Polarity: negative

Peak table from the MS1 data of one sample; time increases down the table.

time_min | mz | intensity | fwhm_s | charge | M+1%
16.08 | 641.442 | 1.1e1 | 4 | - | -
16.08 | 392.682 | 8.1e0 | 4 | - | -
16.08 | 299.785 | 1.4e1 | 7 | - | -
16.09 | 725.455 | 2.1e1 | 4 | - | -
16.10 | 218.827 | 2.4e1 | 7 | - | -
16.10 | 713.177 | 2.4e1 | 12 | - | -
16.11 | 263.160 | 2.7e1 | 3 | - | -
16.11 | 160.845 | 2.2e1 | 17 | - | -
16.11 | 901.683 | 1.4e1 | 4 | - | -
16.11 | 424.387 | 1.1e1 | 4 | - | -
16.12 | 925.235 | 2.7e1 | 12 | - | -
16.12 | 465.339 | 2.0e1 | 6 | - | -
16.12 | 656.516 | 1.6e1 | 7 | - | -
16.12 | 102.931 | 1.4e1 | 2 | - | -
16.13 | 272.797 | 1.3e1 | 3 | - | -
16.13 | 174.869 | 9.1e0 | 3 | - | -
16.13 | 275.781 | 7.1e0 | 4 | - | -
16.13 | 467.327 | 3.9e1 | 3 | - | -
16.13 | 811.507 | 6.1e0 | 5 | - | -
16.14 | 406.270 | 3.8e1 | 16 | - | -
16.14 | 926.231 | 1.6e1 | 6 | - | -
16.14 | 793.609 | 9.0e0 | 4 | - | -
16.14 | 408.674 | 8.1e0 | 4 | - | -
16.16 | 234.821 | 3.8e1 | 5 | - | -
16.16 | 325.186 | 3.0e1 | 11 | - | -
16.16 | 202.862 | 1.7e1 | 5 | - | -
16.16 | 789.171 | 5.8e0 | 6 | - | -
16.17 | 263.165 | 2.0e1 | 7 | - | -
16.17 | 118.929 | 1.5e1 | 4 | - | -
16.17 | 310.751 | 1.2e1 | 9 | - | -
16.17 | 123.906 | 9.1e0 | 6 | - | -
16.18 | 407.270 | 1.6e1 | 7 | - | -
16.18 | 299.780 | 1.2e1 | 8 | - | -
16.19 | 655.510 | 3.7e1 | 6 | - | -
16.19 | 162.842 | 1.6e1 | 4 | - | -
16.19 | 481.328 | 3.6e1 | 6 | - | -
16.19 | 482.342 | 1.9e1 | 5 | - | -
16.20 | 383.710 | 1.2e1 | 4 | - | -
16.20 | 669.506 | 9.1e0 | 4 | - | -
16.21 | 197.860 | 1.8e1 | 6 | - | -
16.21 | 222.844 | 1.6e1 | 2 | - | -
16.21 | 153.873 | 1.6e1 | 3 | - | -
16.21 | 473.273 | 8.1e0 | 4 | - | -
16.22 | 184.864 | 2.6e1 | 4 | - | -
16.22 | 135.896 | 1.5e1 | 7 | - | -
16.22 | 199.802 | 1.3e1 | 7 | - | -
16.22 | 137.890 | 8.7e0 | 8 | - | -
16.23 | 815.498 | 1.5e1 | 7 | - | -
16.23 | 705.446 | 1.0e1 | 3 | - | -
16.23 | 273.785 | 6.1e0 | 5 | - | -
16.23 | 837.478 | 5.5e0 | 5 | - | -
16.24 | 197.811 | 3.0e1 | 17 | - | -
16.25 | 306.755 | 1.1e1 | 6 | - | -
16.26 | 125.930 | 4.1e1 | 23 | - | -
16.26 | 509.339 | 2.0e1 | 7 | - | -
16.26 | 927.255 | 1.2e1 | 6 | - | -
16.26 | 468.299 | 6.5e0 | 4 | - | -
16.27 | 293.176 | 3.9e1 | 4 | - | -
16.27 | 164.838 | 9.1e0 | 4 | - | -
16.27 | 186.863 | 5.7e0 | 4 | - | -
16.28 | 236.819 | 1.5e1 | 4 | - | -
16.28 | 202.857 | 1.3e1 | 11 | - | -
16.29 | 197.865 | 1.2e1 | 4 | - | -
16.30 | 407.273 | 2.2e1 | 7 | - | -
16.30 | 135.897 | 1.2e1 | 4 | - | -
16.30 | 141.924 | 9.0e0 | 4 | - | -
16.30 | 465.329 | 1.7e1 | 10 | - | -
16.30 | 575.443 | 9.3e0 | 3 | - | -
16.31 | 473.278 | 9.3e0 | 6 | - | -
16.31 | 299.789 | 7.5e0 | 5 | - | -
16.31 | 343.719 | 6.1e0 | 4 | - | -
16.32 | 197.857 | 8.1e0 | 3 | - | -
16.32 | 155.871 | 6.1e0 | 5 | - | -
16.33 | 925.223 | 2.7e1 | 8 | - | -
16.33 | 805.634 | 2.7e1 | 3 | - | -
16.33 | 263.165 | 2.5e1 | 3 | - | -
16.33 | 218.828 | 2.4e1 | 3 | - | -
16.33 | 713.172 | 2.1e1 | 5 | - | -
16.33 | 742.445 | 2.0e1 | 5 | - | -
16.33 | 216.851 | 1.8e1 | 4 | - | -
16.34 | 451.337 | 2.1e1 | 4 | - | -
16.34 | 220.830 | 1.3e1 | 5 | - | -
16.35 | 627.426 | 1.6e1 | 6 | - | -
16.35 | 201.858 | 3.2e1 | 20 | - | -
16.35 | 102.951 | 1.5e1 | 7 | - | -
16.35 | 669.516 | 1.3e1 | 4 | - | -
16.35 | 199.804 | 1.1e1 | 5 | - | -
16.35 | 132.924 | 7.1e0 | 6 | - | -
16.36 | 162.842 | 2.1e1 | 7 | - | -
16.36 | 1001.265 | 1.3e1 | 3 | - | -
16.36 | 482.346 | 1.1e1 | 7 | - | -
16.36 | 120.899 | 6.7e0 | 8 | - | -
16.37 | 639.493 | 1.0e1 | 6 | - | -
16.37 | 182.992 | 9.1e0 | 7 | - | -
16.38 | 485.287 | 3.6e1 | 4 | - | -
16.38 | 118.898 | 1.0e1 | 6 | - | -
16.38 | 668.499 | 1.0e1 | 2 | - | -
16.38 | 145.926 | 8.0e0 | 3 | - | -
16.39 | 160.847 | 2.7e1 | 5 | - | -
16.39 | 184.864 | 2.6e1 | 13 | - | -
16.39 | 208.829 | 6.4e0 | 4 | - | -
16.39 | 473.259 | 5.1e0 | 7 | - | -
16.40 | 667.513 | 2.1e1 | 13 | - | -
16.41 | 222.846 | 1.1e1 | 5 | - | -
16.41 | 406.269 | 3.6e1 | 5 | 1 | 31
16.41 | 686.518 | 1.4e1 | 5 | - | -
16.41 | 198.855 | 1.3e1 | 4 | - | -
16.42 | 339.194 | 1.3e1 | 4 | - | -
16.43 | 692.531 | 1.5e1 | 4 | - | -
16.43 | 183.859 | 1.1e1 | 3 | - | -
16.43 | 235.821 | 1.0e1 | 5 | - | -
16.43 | 164.839 | 9.9e0 | 3 | - | -
16.43 | 294.188 | 8.1e0 | 5 | - | -
16.43 | 608.193 | 5.1e0 | 5 | - | -
16.44 | 901.693 | 2.8e1 | 7 | - | -
16.45 | 293.178 | 3.3e1 | 5 | - | -
16.46 | 925.237 | 2.8e1 | 4 | - | -
16.46 | 263.165 | 2.3e1 | 6 | - | -
16.46 | 705.450 | 1.4e1 | 4 | - | -
16.46 | 202.856 | 9.1e0 | 4 | - | -
16.46 | 574.438 | 4.3e1 | 9 | - | -
16.46 | 669.509 | 1.7e1 | 3 | - | -
16.46 | 668.526 | 8.1e0 | 5 | - | -
16.47 | 195.814 | 2.3e1 | 5 | - | -
16.47 | 845.599 | 1.3e1 | 4 | - | -
16.47 | 492.103 | 5.1e0 | 3 | - | -
16.48 | 201.853 | 2.7e1 | 4 | - | -
16.48 | 235.817 | 9.1e0 | 4 | - | -
16.48 | 459.313 | 7.9e0 | 6 | - | -
16.49 | 162.837 | 2.4e1 | 5 | - | -
16.49 | 575.452 | 1.0e1 | 4 | - | -
16.49 | 202.856 | 9.1e0 | 4 | - | -
16.50 | 325.187 | 2.7e1 | 7 | - | -
16.50 | 485.280 | 2.6e1 | 4 | - | -
16.50 | 549.457 | 7.1e0 | 4 | - | -
16.51 | 195.811 | 2.9e1 | 8 | - | -
16.51 | 178.843 | 1.8e1 | 4 | - | -
16.51 | 182.990 | 1.1e1 | 4 | - | -
16.51 | 197.860 | 9.0e0 | 2 | - | -
16.52 | 197.809 | 3.6e1 | 13 | - | -
16.52 | 406.273 | 3.3e1 | 4 | - | -
16.52 | 160.843 | 2.9e1 | 8 | - | -
16.52 | 713.196 | 2.3e1 | 3 | - | -
16.52 | 1002.299 | 1.4e1 | 4 | - | -
16.52 | 790.211 | 7.1e0 | 6 | - | -
16.52 | 709.544 | 1.9e1 | 4 | - | -
16.52 | 135.895 | 1.7e1 | 5 | - | -
16.52 | 145.928 | 1.4e1 | 7 | - | -
16.53 | 293.182 | 2.9e1 | 4 | - | -
16.53 | 121.000 | 2.5e1 | 6 | - | -
16.53 | 637.137 | 1.2e1 | 6 | - | -
16.53 | 807.607 | 1.0e1 | 5 | - | -
16.54 | 668.512 | 1.1e1 | 5 | - | -
16.54 | 132.870 | 1.1e1 | 5 | - | -
16.54 | 137.892 | 6.1e0 | 3 | - | -
16.55 | 573.180 | 8.1e0 | 5 | - | -
16.55 | 459.324 | 5.1e0 | 5 | - | -
16.56 | 164.838 | 1.1e1 | 4 | - | -
16.57 | 902.680 | 3.0e1 | 9 | - | -
16.57 | 263.168 | 2.3e1 | 16 | - | -
16.57 | 513.294 | 1.1e1 | 4 | - | -
16.58 | 199.801 | 1.4e1 | 4 | - | -
16.58 | 656.490 | 7.5e0 | 4 | - | -
16.59 | 406.271 | 2.8e1 | 8 | - | -
16.59 | 465.333 | 2.7e1 | 5 | - | -
16.60 | 684.507 | 3.1e1 | 8 | - | -
16.60 | 125.929 | 2.2e1 | 6 | - | -
16.60 | 707.457 | 7.8e0 | 6 | - | -
16.62 | 144.924 | 3.5e1 | 26 | - | -
16.62 | 468.353 | 2.3e1 | 5 | - | -
16.62 | 102.934 | 1.6e1 | 3 | - | -
16.62 | 927.219 | 8.1e0 | 5 | - | -
16.62 | 715.168 | 7.1e0 | 3 | - | -
16.63 | 901.678 | 4.4e1 | 8 | - | -
16.63 | 293.179 | 2.5e1 | 12 | - | -
16.63 | 481.331 | 2.2e1 | 6 | - | -
16.63 | 925.229 | 2.8e1 | 7 | - | -
16.63 | 325.191 | 2.3e1 | 4 | - | -
16.63 | 714.188 | 1.7e1 | 4 | - | -
16.64 | 184.860 | 1.9e1 | 7 | - | -
16.65 | 714.479 | 3.0e1 | 9 | - | -
16.66 | 263.165 | 2.7e1 | 4 | - | -
16.67 | 902.681 | 3.1e1 | 6 | - | -
16.67 | 681.539 | 2.6e1 | 3 | - | -
16.68 | 234.825 | 2.9e1 | 5 | - | -
16.68 | 653.500 | 1.0e1 | 5 | - | -
16.69 | 144.925 | 3.7e1 | 5 | - | -
16.70 | 234.820 | 3.2e1 | 6 | - | -
16.70 | 118.929 | 1.6e1 | 5 | - | -
16.70 | 102.934 | 1.5e1 | 4 | - | -
16.70 | 160.845 | 1.2e1 | 3 | - | -
16.70 | 927.234 | 1.0e1 | 6 | - | -
16.70 | 715.189 | 8.5e0 | 5 | - | -
16.71 | 406.279 | 3.0e1 | 12 | - | -
16.71 | 114.935 | 1.6e1 | 3 | - | -
16.72 | 197.810 | 2.2e1 | 4 | - | -
16.73 | 465.343 | 2.9e1 | 4 | - | -
16.74 | 713.178 | 2.9e1 | 6 | - | -
16.74 | 144.927 | 3.6e1 | 3 | - | -
16.74 | 681.533 | 2.3e1 | 4 | - | -
16.74 | 790.240 | 1.0e1 | 4 | - | -
16.74 | 719.570 | 4.1e0 | 4 | - | -
16.75 | 759.619 | 1.6e1 | 10 | - | -
16.76 | 670.497 | 1.1e1 | 4 | - | -
16.77 | 102.931 | 1.3e1 | 4 | - | -
16.78 | 806.622 | 3.6e1 | 11 | - | -
16.78 | 135.896 | 2.2e1 | 9 | - | -
16.78 | 424.337 | 8.8e0 | 4 | - | -
16.78 | 457.315 | 8.1e0 | 5 | - | -
16.79 | 764.561 | 1.1e1 | 4 | - | -
16.79 | 699.499 | 1.1e1 | 4 | - | -
16.79 | 573.434 | 2.0e1 | 4 | - | -
16.79 | 645.517 | 1.1e1 | 4 | - | -
16.79 | 779.604 | 8.1e0 | 5 | - | -
16.80 | 481.332 | 2.9e1 | 3 | - | -
16.80 | 926.235 | 2.5e1 | 6 | - | -
16.80 | 198.859 | 1.2e1 | 2 | - | -
16.80 | 705.483 | 6.1e0 | 4 | - | -
16.81 | 713.192 | 2.7e1 | 6 | - | -
16.81 | 197.808 | 1.7e1 | 6 | - | -
16.81 | 919.645 | 9.1e0 | 8 | - | -
16.82 | 145.932 | 8.1e0 | 4 | - | -
16.83 | 763.537 | 1.4e1 | 4 | - | -
16.83 | 693.523 | 1.3e1 | 3 | - | -
16.83 | 847.612 | 8.1e0 | 4 | - | -
16.84 | 485.281 | 3.3e1 | 4 | - | -
16.85 | 572.428 | 4.5e1 | 5 | - | -
16.85 | 901.696 | 2.7e1 | 4 | - | -
16.85 | 467.330 | 2.3e1 | 3 | - | -
16.85 | 182.987 | 1.5e1 | 7 | - | -
16.85 | 902.675 | 2.2e1 | 6 | - | -
16.85 | 527.393 | 2.2e1 | 5 | - | -
16.85 | 715.171 | 1.0e1 | 3 | - | -
16.86 | 135.892 | 1.8e1 | 5 | - | -
16.87 | 667.509 | 1.9e1 | 9 | - | -
16.87 | 102.934 | 1.3e1 | 4 | - | -
16.88 | 293.182 | 2.0e1 | 6 | - | -
16.88 | 653.509 | 1.4e1 | 7 | - | -
16.88 | 339.207 | 1.1e1 | 6 | - | -
16.88 | 235.821 | 1.0e1 | 7 | - | -
16.89 | 125.928 | 1.1e1 | 5 | - | -
16.89 | 118.934 | 9.1e0 | 7 | - | -
16.89 | 238.837 | 7.6e0 | 3 | - | -
16.90 | 465.335 | 3.4e1 | 9 | - | -
16.90 | 218.826 | 3.4e1 | 17 | - | -
16.90 | 113.929 | 3.4e1 | 5 | - | -
16.90 | 184.865 | 2.2e1 | 5 | - | -
16.90 | 684.475 | 9.3e0 | 3 | - | -
16.91 | 693.538 | 1.4e1 | 7 | - | -
16.91 | 573.182 | 6.1e0 | 4 | - | -
16.91 | 138.897 | 5.1e0 | 4 | - | -
16.92 | 807.621 | 2.4e1 | 8 | 1 | 37
16.92 | 1001.280 | 9.1e0 | 5 | - | -
16.93 | 467.320 | 1.9e1 | 9 | - | -
16.94 | 485.286 | 2.8e1 | 5 | - | -
16.94 | 132.897 | 1.8e1 | 3 | - | -
16.95 | 577.444 | 1.2e1 | 4 | - | -
16.95 | 160.918 | 9.1e0 | 3 | - | -
16.96 | 682.547 | 1.3e1 | 5 | - | -
16.96 | 466.354 | 9.9e0 | 4 | - | -
16.96 | 486.280 | 8.1e0 | 4 | - | -
16.96 | 715.177 | 7.1e0 | 3 | - | -
16.96 | 452.335 | 2.1e1 | 3 | - | -
16.96 | 263.172 | 1.8e1 | 6 | - | -
16.96 | 132.992 | 1.2e1 | 4 | - | -
16.97 | 144.923 | 4.1e1 | 16 | - | -
16.97 | 150.896 | 8.1e0 | 5 | - | -
17.00 | 339.199 | 1.8e1 | 4 | - | -
17.01 | 184.870 | 2.5e1 | 5 | - | -
17.01 | 395.261 | 9.1e0 | 5 | - | -
17.01 | 407.273 | 1.1e1 | 4 | - | -
17.02 | 806.631 | 4.2e1 | 13 | - | -
17.02 | 571.370 | 1.4e1 | 5 | - | -
17.02 | 817.587 | 9.1e0 | 4 | - | -
17.02 | 680.415 | 8.1e0 | 4 | - | -
17.02 | 164.840 | 7.1e0 | 4 | - | -
17.03 | 197.809 | 3.3e1 | 5 | - | -
17.03 | 859.576 | 2.2e1 | 5 | - | -
17.03 | 162.842 | 2.1e1 | 5 | - | -
17.03 | 293.189 | 1.9e1 | 5 | - | -
17.03 | 915.669 | 1.3e1 | 3 | - | -
17.04 | 242.177 | 3.9e1 | 3 | - | -
17.04 | 132.871 | 1.8e1 | 5 | - | -
17.05 | 572.436 | 4.1e1 | 8 | - | -
17.05 | 452.330 | 2.5e1 | 3 | - | -
17.05 | 222.843 | 2.1e1 | 11 | - | -
17.05 | 160.846 | 2.0e1 | 4 | - | -
17.05 | 197.852 | 1.2e1 | 9 | - | -
17.06 | 683.498 | 4.1e1 | 13 | - | -
17.06 | 182.988 | 1.4e1 | 7 | - | -
17.06 | 715.198 | 1.2e1 | 3 | - | -
17.06 | 180.840 | 1.0e1 | 4 | - | -
17.06 | 713.176 | 3.0e1 | 15 | - | -
17.06 | 325.186 | 2.6e1 | 4 | - | -
17.06 | 198.862 | 2.0e1 | 4 | - | -
17.06 | 102.933 | 1.4e1 | 7 | - | -
17.06 | 573.168 | 7.1e0 | 4 | - | -
17.07 | 452.409 | 3.9e1 | 4 | - | -
17.07 | 118.900 | 3.1e1 | 16 | - | -
17.07 | 541.416 | 2.0e1 | 4 | - | -
17.07 | 542.430 | 1.6e1 | 4 | - | -
17.07 | 219.829 | 1.6e1 | 5 | - | -
17.07 | 221.824 | 6.1e0 | 5 | - | -
17.07 | 132.995 | 5.1e0 | 4 | - | -
17.08 | 641.460 | 1.3e1 | 3 | - | -
17.09 | 698.512 | 2.6e1 | 4 | - | -
17.09 | 653.463 | 1.9e1 | 4 | - | -
17.10 | 806.614 | 3.7e1 | 4 | - | -
17.10 | 220.824 | 2.8e1 | 7 | - | -
17.10 | 118.929 | 1.5e1 | 7 | - | -
17.10 | 693.534 | 1.3e1 | 3 | - | -
17.10 | 523.332 | 1.2e1 | 4 | - | -
17.12 | 692.532 | 1.5e1 | 4 | - | -
17.12 | 325.183 | 1.9e1 | 6 | - | -
17.12 | 486.306 | 1.2e1 | 6 | - | -
17.12 | 168.991 | 9.1e0 | 9 | - | -
17.14 | 264.165 | 9.1e0 | 5 | - | -
17.15 | 339.202 | 2.2e1 | 4 | - | -
17.15 | 763.584 | 1.9e1 | 4 | - | -
17.16 | 485.276 | 3.5e1 | 5 | - | -
17.16 | 132.991 | 1.1e1 | 6 | - | -
17.17 | 137.891 | 1.7e1 | 5 | - | -
17.17 | 114.937 | 1.5e1 | 5 | - | -
17.17 | 693.539 | 9.1e0 | 4 | - | -
17.17 | 256.093 | 5.1e0 | 5 | - | -
17.17 | 495.336 | 2.3e1 | 8 | - | -
17.18 | 120.895 | 1.2e1 | 5 | - | -
17.19 | 572.426 | 2.7e1 | 5 | - | -
17.19 | 925.246 | 2.5e1 | 3 | 1 | 80
17.19 | 571.369 | 1.5e1 | 4 | - | -
17.19 | 760.608 | 1.1e1 | 7 | - | -
17.19 | 599.427 | 1.0e1 | 5 | - | -
17.19 | 902.645 | 7.1e0 | 5 | - | -
17.19 | 789.578 | 6.1e0 | 6 | - | -
17.20 | 236.817 | 3.0e1 | 6 | - | -
17.20 | 102.933 | 1.4e1 | 8 | - | -
17.20 | 202.862 | 1.3e1 | 7 | - | -
17.20 | 197.857 | 1.1e1 | 6 | - | -
17.21 | 573.444 | 1.2e1 | 5 | - | -
17.21 | 125.929 | 1.0e1 | 10 | - | -
17.22 | 683.501 | 3.5e1 | 4 | - | -
17.22 | 265.151 | 1.3e1 | 7 | - | -
17.22 | 178.847 | 1.1e1 | 7 | - | -
17.22 | 162.837 | 8.1e0 | 8 | - | -
17.23 | 485.285 | 3.4e1 | 9 | - | -
17.23 | 263.169 | 2.4e1 | 4 | - | -
17.23 | 919.709 | 8.1e0 | 2 | - | -
17.24 | 527.449 | 3.3e1 | 7 | - | -
17.24 | 709.550 | 3.2e1 | 7 | - | -
17.24 | 759.623 | 2.0e1 | 7 | - | -
17.24 | 302.806 | 1.5e1 | 4 | - | -
17.24 | 162.843 | 8.1e0 | 5 | - | -
17.26 | 480.349 | 4.2e1 | 3 | - | -
17.26 | 806.610 | 3.7e1 | 6 | - | -
17.26 | 691.528 | 3.2e1 | 4 | - | -
17.26 | 528.461 | 1.2e1 | 5 | - | -
17.26 | 433.332 | 7.1e0 | 3 | - | -
17.28 | 806.628 | 3.9e1 | 11 | - | -
17.28 | 697.506 | 2.8e1 | 6 | - | -
17.28 | 1001.284 | 1.0e1 | 4 | - | -
17.28 | 201.857 | 4.0e1 | 14 | - | -
17.28 | 182.988 | 1.4e1 | 8 | - | -
17.28 | 713.523 | 1.3e1 | 5 | - | -
17.28 | 877.588 | 6.1e0 | 5 | - | -
17.28 | 781.611 | 6.1e0 | 3 | - | -
17.29 | 150.884 | 1.5e1 | 4 | - | -
17.29 | 120.898 | 1.0e1 | 4 | - | -
17.29 | 725.574 | 7.2e0 | 5 | - | -
17.30 | 751.591 | 9.1e0 | 5 | - | -
17.31 | 473.276 | 1.6e1 | 5 | - | -
17.31 | 293.182 | 1.3e1 | 4 | - | -
17.31 | 747.503 | 9.1e0 | 4 | - | -
17.32 | 135.897 | 4.5e1 | 12 | - | -
17.32 | 572.431 | 2.3e1 | 4 | - | -
17.32 | 339.211 | 2.1e1 | 5 | - | -
17.32 | 120.902 | 1.2e1 | 4 | - | -
17.33 | 118.900 | 2.8e1 | 10 | - | -
17.33 | 198.860 | 1.5e1 | 4 | - | -
17.33 | 491.357 | 6.1e0 | 5 | - | -
17.34 | 1045.616 | 1.6e1 | 5 | - | -
17.34 | 1180.832 | 1.0e1 | 4 | - | -
17.34 | 835.563 | 8.1e0 | 6 | - | -
17.34 | 700.500 | 2.8e1 | 12 | - | -
17.35 | 132.868 | 1.8e1 | 8 | - | -
17.35 | 692.533 | 1.1e1 | 5 | - | -
17.35 | 764.552 | 9.8e0 | 5 | - | -
17.36 | 137.893 | 1.9e1 | 8 | - | -
17.36 | 102.932 | 1.2e1 | 6 | - | -
17.36 | 197.811 | 1.2e1 | 5 | - | -
17.37 | 184.865 | 2.9e1 | 5 | - | -
17.37 | 682.536 | 2.5e1 | 6 | - | -
17.37 | 263.161 | 2.4e1 | 3 | - | -
17.37 | 198.878 | 1.2e1 | 4 | - | -
17.37 | 238.827 | 9.1e0 | 4 | - | -
17.37 | 119.903 | 5.1e0 | 5 | - | -
17.38 | 201.861 | 4.1e1 | 9 | - | -
17.38 | 325.184 | 2.3e1 | 8 | - | -
17.38 | 113.987 | 7.1e0 | 7 | - | -
17.39 | 479.346 | 2.5e1 | 5 | - | -
17.39 | 114.933 | 1.4e1 | 18 | - | -
